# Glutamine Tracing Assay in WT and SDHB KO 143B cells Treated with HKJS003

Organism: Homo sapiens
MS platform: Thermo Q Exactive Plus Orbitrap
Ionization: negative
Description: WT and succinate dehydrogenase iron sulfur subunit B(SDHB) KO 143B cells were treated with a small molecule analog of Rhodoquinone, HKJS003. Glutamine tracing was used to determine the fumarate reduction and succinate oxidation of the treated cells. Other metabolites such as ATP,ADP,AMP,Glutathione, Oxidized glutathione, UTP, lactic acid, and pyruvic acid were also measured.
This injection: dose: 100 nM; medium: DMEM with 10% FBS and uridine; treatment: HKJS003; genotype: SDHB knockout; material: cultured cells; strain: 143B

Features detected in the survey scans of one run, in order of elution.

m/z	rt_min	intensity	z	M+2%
191.093	4.79	7.5e4	-	-
191.057	4.79	7.4e4	-	-
211.073	4.79	7.0e4	-	-
242.105	4.79	6.9e4	-	-
229.084	4.79	6.8e4	-	-
158.035	4.79	6.7e4	-	-
327.024	4.79	6.5e4	-	-
255.100	4.79	6.5e4	-	-
241.084	4.79	6.3e4	-	-
213.078	4.79	6.3e4	-	-
72.008	4.79	6.2e4	-	-
179.056	4.79	6.1e4	-	-
178.061	4.79	6.1e4	-	-
162.030	4.79	5.9e4	-	-
226.073	4.79	5.5e4	-	-
243.100	4.79	5.5e4	-	-
143.035	4.79	5.4e4	-	-
484.155	4.80	8.2e4	-	-
405.165	4.80	6.6e4	1	-
216.088	4.82	2.6e5	-	-
425.121	4.82	1.9e5	1	-
96.055	4.82	1.3e5	-	-
108.055	4.82	1.3e5	-	-
133.059	4.82	1.3e5	-	-
225.089	4.82	1.1e5	-	-
180.066	4.82	6.5e4	-	-
410.088	4.82	6.2e4	-	-
169.061	4.82	5.8e4	-	-
168.049	4.82	5.7e4	-	-
223.073	4.82	5.4e4	-	-
146.045	4.84	4.1e5	-	-
153.030	4.84	8.6e4	-	-
164.138	4.84	6.7e4	-	-
180.033	4.84	5.5e4	-	-
110.024	4.86	4.0e5	-	-
200.056	4.86	3.8e5	-	-
130.086	4.86	3.8e5	-	-
434.142	4.86	2.0e5	1	-
204.064	4.86	1.4e5	-	-
134.894	4.86	7.0e4	-	-
100.932	4.86	5.7e4	-	-
265.044	4.89	4.4e5	1	-
136.990	4.89	3.5e5	-	-
430.123	4.89	2.6e5	1	9
556.242	4.89	2.0e5	-	-
165.068	4.89	1.8e5	-	-
326.125	4.89	1.7e5	-	-
289.068	4.89	1.4e5	-	-
584.273	4.89	1.0e5	1	-
178.017	4.89	8.3e4	-	-
494.122	4.89	7.4e4	-	-
460.158	4.89	6.2e4	-	-
152.071	4.89	5.7e4	-	-
495.118	4.89	2.8e5	1	4
541.223	4.89	2.5e5	1	-
308.063	4.89	1.3e5	-	-
244.059	4.89	1.0e5	-	-
385.071	4.89	6.6e4	1	46
115.039	4.91	3.9e5	-	-
133.991	4.91	3.6e5	-	-
351.133	4.91	1.9e5	1	-
152.034	4.91	1.3e5	-	-
144.066	4.91	1.1e5	-	-
137.986	4.91	8.6e4	-	-
112.016	4.91	7.2e4	-	-
413.168	4.91	7.0e4	-	-
223.073	4.91	5.3e4	-	-
583.270	4.91	3.3e5	-	-
617.185	4.91	6.8e4	1	-
164.064	4.93	2.4e5	-	-
570.258	4.93	1.7e5	1	-
142.050	4.93	1.2e5	-	-
164.082	4.93	1.1e5	-	-
140.034	4.93	1.1e5	-	-
164.062	4.93	1.1e5	-	-
509.114	4.93	9.3e4	-	-
164.057	4.93	7.7e4	-	-
454.150	4.93	6.9e4	1	-
481.194	4.93	6.4e4	1	-
164.086	4.93	6.2e4	-	-
379.082	4.93	5.1e4	-	-
425.014	4.94	6.3e4	-	-
138.030	4.96	8.4e4	-	-
199.133	4.96	7.8e4	-	-
169.086	4.96	5.6e4	-	-
243.100	4.96	5.3e4	-	-
117.019	4.96	5.1e4	-	-
121.051	4.98	4.7e5	-	-
116.927	4.98	3.8e5	-	-
186.078	4.98	3.3e5	-	-
185.082	4.98	1.5e5	-	-
146.035	4.98	1.4e5	-	-
210.078	4.98	1.4e5	-	-
184.062	4.98	1.4e5	-	-
134.071	4.98	1.3e5	-	-
161.046	4.98	1.2e5	-	-
116.024	4.98	1.1e5	-	-
158.046	4.98	1.0e5	-	-
133.059	4.98	1.0e5	-	-
452.105	4.98	9.1e4	-	-
201.077	4.98	8.7e4	-	-
159.030	4.98	7.8e4	-	-
156.056	4.98	7.6e4	-	-
120.019	4.98	7.2e4	-	-
203.093	4.98	7.1e4	-	-
191.057	4.98	7.1e4	-	-
188.057	4.98	6.8e4	-	-
142.040	4.98	6.2e4	-	-
158.035	4.98	6.1e4	-	-
213.078	4.98	6.0e4	-	-
151.062	4.98	5.5e4	-	-
229.084	4.98	5.5e4	-	-
205.073	4.98	5.4e4	-	-
176.082	4.98	5.3e4	-	-
245.078	4.99	5.4e4	-	-
164.080	5.01	1.3e5	-	-
139.050	5.01	8.4e4	-	-
135.055	5.01	7.4e4	-	-
135.067	5.01	6.6e4	-	-
146.054	5.01	5.8e4	-	-
132.019	5.01	5.8e4	-	-
211.073	5.01	5.7e4	-	-
281.019	5.01	5.4e4	-	-
94.003	5.03	1.4e5	-	-
214.073	5.03	9.4e4	-	-
115.014	5.03	8.5e4	-	-
338.037	5.05	8.2e4	-	-
305.037	5.06	1.2e5	-	-
76.003	5.08	1.7e5	-	-
404.131	5.08	6.3e4	-	-
249.049	5.10	1.2e5	-	-
341.080	5.10	1.1e5	1	-
117.927	5.10	5.9e4	-	-
173.117	5.10	5.6e4	-	-
292.140	5.13	1.5e5	1	-
178.902	5.13	5.7e4	-	-
74.992	5.13	5.6e4	-	-
200.173	5.13	5.2e4	-	-
116.927	5.15	4.7e5	-	-
122.966	5.15	9.1e4	-	-
165.040	5.15	5.6e4	-	-
160.061	5.17	4.3e5	-	-
91.039	5.17	3.4e5	-	-
136.050	5.17	3.3e5	-	-
189.057	5.17	2.3e5	-	-
144.110	5.17	5.5e4	-	-
187.048	5.20	3.3e5	1	-
228.932	5.20	1.0e5	-	-
139.975	5.20	9.2e4	-	-
177.077	5.22	2.5e5	-	-
108.019	5.22	2.4e5	-	-
162.959	5.22	1.6e5	-	-
138.019	5.22	1.1e5	-	-
135.030	5.22	1.0e5	-	-
239.105	5.22	8.2e4	-	-
229.084	5.22	6.6e4	-	-
241.084	5.22	6.1e4	-	-
89.033	5.25	4.3e5	-	-
115.020	5.25	4.3e5	-	-
287.990	5.25	1.2e5	-	-
211.008	5.25	7.4e4	-	-
271.975	5.25	6.7e4	-	-
241.072	5.25	6.5e4	-	-
251.096	5.25	5.8e4	-	-
270.976	5.25	4.1e5	-	-
288.986	5.27	3.9e5	-	-
71.012	5.27	3.6e5	-	-
89.035	5.27	2.3e5	-	-
192.997	5.27	2.2e5	-	-
269.979	5.27	1.2e5	-	-
114.023	5.27	9.2e4	-	-
172.142	5.27	7.6e4	-	-
190.050	5.27	7.5e4	-	-
206.163	5.27	7.3e4	-	-
133.030	5.27	7.3e4	-	-
146.045	5.29	3.5e5	-	-
117.054	5.29	9.7e4	-	-
208.098	5.29	7.5e4	-	-
130.080	5.32	2.1e5	-	-
258.921	5.32	7.6e4	-	-
221.012	5.32	2.3e5	-	-
130.081	5.34	2.9e5	-	-
134.071	5.34	8.6e4	-	-
276.044	5.34	8.6e4	-	-
78.958	5.34	5.5e4	-	-
283.164	5.36	2.3e5	-	-
103.039	5.36	1.9e5	-	-
170.079	5.36	1.9e5	-	-
226.083	5.36	1.5e5	1	-
323.157	5.36	9.3e4	-	-
139.975	5.36	7.5e4	-	-
152.001	5.36	7.4e4	-	-
206.046	5.36	6.8e4	-	-
396.146	5.36	5.4e4	-	-
215.064	5.39	2.6e5	-	-
235.953	5.39	1.9e5	-	-
194.939	5.39	6.4e4	-	-
113.060	5.39	5.7e4	-	-
115.050	5.39	5.6e4	-	-
219.077	5.41	4.2e5	-	-
187.097	5.41	8.0e4	-	-
127.075	5.41	7.9e4	-	-
91.021	5.44	2.4e5	-	-
304.053	5.44	1.2e5	-	-
130.134	5.44	1.1e5	-	-
313.931	5.44	9.8e4	-	-
130.101	5.44	9.3e4	-	-
130.072	5.44	7.0e4	-	-
248.057	5.44	6.2e4	-	-
136.050	5.46	3.8e5	-	-
117.019	5.46	1.1e5	-	-
157.076	5.46	6.6e4	-	-
108.044	5.46	6.4e4	-	-
126.030	5.46	5.7e4	-	-
219.088	5.46	5.4e4	-	-
84.019	5.46	5.1e4	-	-
130.040	5.48	4.6e5	-	-
107.043	5.48	3.8e5	-	-
89.050	5.48	1.4e5	-	-
204.089	5.48	8.9e4	-	-
162.030	5.48	6.3e4	-	-
165.040	5.48	6.2e4	-	-
153.030	5.48	5.6e4	-	-
144.110	5.48	5.1e4	-	-
309.072	5.49	1.0e5	-	-
178.902	5.51	6.0e4	-	-
268.058	5.51	5.2e4	-	-
246.076	5.53	1.6e5	-	-
135.055	5.53	1.0e5	-	-
115.050	5.53	6.7e4	-	-
77.968	5.53	5.2e4	-	-
287.126	5.56	9.9e4	-	-
117.055	5.56	8.6e4	-	-
129.031	5.58	2.9e5	-	-
217.083	5.58	2.6e5	-	-
134.071	5.58	1.5e5	-	-
287.090	5.58	1.3e5	-	-
117.019	5.58	1.1e5	-	-
162.078	5.58	9.3e4	-	-
142.040	5.58	8.1e4	-	-
179.100	5.58	7.5e4	-	-
266.090	5.58	7.4e4	-	-
148.062	5.58	7.4e4	-	-
203.057	5.58	6.9e4	-	-
205.073	5.58	6.6e4	-	-
212.057	5.58	6.1e4	-	-
158.054	5.58	6.1e4	-	-
193.072	5.58	5.8e4	-	-
92.033	5.58	5.8e4	-	-
84.027	5.58	5.0e4	-	-
375.119	5.58	5.4e4	-	-
223.090	5.60	3.8e5	-	-
150.016	5.60	1.6e5	-	-
134.042	5.60	1.5e5	-	-
177.041	5.60	1.1e5	-	-
115.014	5.60	1.1e5	-	-
147.030	5.60	9.7e4	-	-
178.061	5.60	9.3e4	-	-
159.030	5.60	9.3e4	-	-
104.024	5.60	7.5e4	-	-
122.071	5.60	7.4e4	-	-
199.062	5.60	7.3e4	-	-
536.270	5.60	6.7e4	-	-
185.046	5.60	6.3e4	-	-
172.070	5.60	6.2e4	-	-
137.966	5.60	5.8e4	-	-
137.046	5.60	5.6e4	-	-
201.089	5.60	5.5e4	-	-
219.026	5.63	2.9e5	-	-
291.088	5.63	2.5e5	-	-
285.074	5.63	2.1e5	1	-
132.048	5.63	1.6e5	-	-
381.132	5.63	1.1e5	-	-
135.011	5.63	8.0e4	-	-
149.035	5.63	5.5e4	-	-
128.039	5.63	5.3e4	-	-
156.030	5.65	4.2e5	-	-
196.023	5.65	1.2e5	-	-
131.044	5.65	1.1e5	-	-
223.096	5.65	9.6e4	-	-
226.098	5.65	7.9e4	-	-
119.034	5.65	7.7e4	-	-
156.006	5.65	5.8e4	-	-
176.056	5.67	3.7e5	-	-
130.081	5.67	2.9e5	-	-
213.012	5.67	1.2e5	-	-
135.067	5.67	8.7e4	-	-
199.133	5.67	7.4e4	-	-
172.142	5.67	6.8e4	-	-
126.019	5.67	5.2e4	-	-
93.033	5.70	4.6e5	-	-
308.015	5.70	3.3e5	-	-
76.003	5.70	2.2e5	-	-
194.905	5.70	2.0e5	-	-
126.904	5.70	1.8e5	-	-
132.041	5.70	1.3e5	-	-
267.074	5.70	1.2e5	-	-
130.134	5.70	1.1e5	-	-
94.003	5.70	1.1e5	-	-
160.062	5.70	1.0e5	-	-
112.016	5.70	6.7e4	-	-
206.163	5.70	6.0e4	-	-
97.003	5.70	5.7e4	-	-
301.121	5.70	5.6e4	-	-
111.044	5.70	5.0e4	-	-
130.091	5.72	3.4e5	-	-
139.050	5.72	2.2e5	-	-
117.019	5.72	1.6e5	-	-
155.035	5.72	1.3e5	-	-
302.001	5.72	1.1e5	-	-
199.062	5.72	1.1e5	-	-
130.097	5.72	1.1e5	-	-
238.128	5.72	9.8e4	-	-
199.073	5.72	9.0e4	-	-
179.057	5.72	8.9e4	-	-
176.082	5.72	8.5e4	-	-
151.062	5.72	8.2e4	-	-
130.101	5.72	8.1e4	-	-
128.039	5.72	6.7e4	-	-
180.033	5.72	6.0e4	-	-
130.071	5.72	5.9e4	-	-
155.070	5.72	5.6e4	-	-
249.089	5.72	5.4e4	-	-
220.084	5.72	5.4e4	-	-
122.071	5.72	5.0e4	-	-
130.090	5.75	2.3e5	-	-
132.090	5.75	2.1e5	-	-
130.095	5.75	9.6e4	-	-
127.075	5.75	7.3e4	-	-
97.110	5.75	5.6e4	-	-
309.014	5.75	5.0e4	-	-
100.039	5.77	2.7e5	-	-
174.040	5.77	2.0e5	-	-
305.082	5.77	1.9e5	1	-
89.027	5.77	9.2e4	-	-
283.069	5.77	8.9e4	-	-
208.934	5.77	8.2e4	-	-
135.019	5.77	7.8e4	-	-
185.046	5.77	6.3e4	-	-
360.121	5.77	1.7e5	-	-
299.068	5.77	7.1e4	-	-
130.050	5.79	2.1e5	-	-
319.077	5.82	2.1e5	1	12
233.021	5.82	1.4e5	-	-
149.040	5.82	1.4e5	-	-
310.097	5.82	9.5e4	-	-
210.024	5.82	7.0e4	-	-
246.110	5.82	6.3e4	-	-
572.116	5.84	7.7e4	1	-
322.009	5.85	3.3e5	-	-
187.072	5.86	2.6e5	-	-
150.043	5.86	2.4e5	-	-
374.116	5.86	1.7e5	-	-
188.036	5.86	1.3e5	-	-
144.029	5.86	8.3e4	-	-
377.048	5.86	8.1e4	1	-
288.061	5.86	8.0e4	-	-
173.056	5.86	7.8e4	-	-
193.079	5.86	5.9e4	-	-
241.038	5.86	5.7e4	-	-
414.171	5.87	6.7e4	1	-
192.033	5.89	4.7e5	1	-
136.050	5.89	4.0e5	-	-
196.090	5.89	2.7e5	-	-
429.155	5.89	1.7e5	1	-
87.039	5.89	7.1e4	-	-
226.068	5.89	6.9e4	-	-
152.071	5.89	5.9e4	-	-
145.086	5.89	5.6e4	-	-
113.060	5.89	5.6e4	-	-
132.032	5.91	1.7e5	-	-
206.083	5.91	1.3e5	-	-
116.049	5.91	1.3e5	-	-
251.105	5.91	9.8e4	1	-
126.019	5.91	8.1e4	-	-
396.098	5.91	5.5e4	-	-
124.039	5.91	5.3e4	-	-
122.071	5.91	5.3e4	-	-
225.064	5.92	4.4e5	-	-
176.002	5.94	2.9e5	-	-
317.079	5.94	6.0e4	-	-
265.057	5.96	1.3e5	1	-
74.023	5.98	3.8e5	-	-
124.990	5.98	1.9e5	-	-
104.034	5.98	1.3e5	-	-
84.044	5.98	9.7e4	-	-
320.011	5.98	7.4e4	-	-
100.030	5.98	7.3e4	-	-
231.023	6.01	2.6e5	-	-
147.042	6.01	2.5e5	-	-
93.045	6.01	2.0e5	-	-
149.049	6.01	1.1e5	-	-
117.020	6.01	1.0e5	-	-
233.030	6.01	1.0e5	-	-
172.991	6.01	9.4e4	-	-
164.115	6.01	8.5e4	-	-
89.027	6.01	7.2e4	-	-
177.041	6.01	6.7e4	-	-
158.060	6.01	6.7e4	-	-
92.032	6.01	6.0e4	-	-
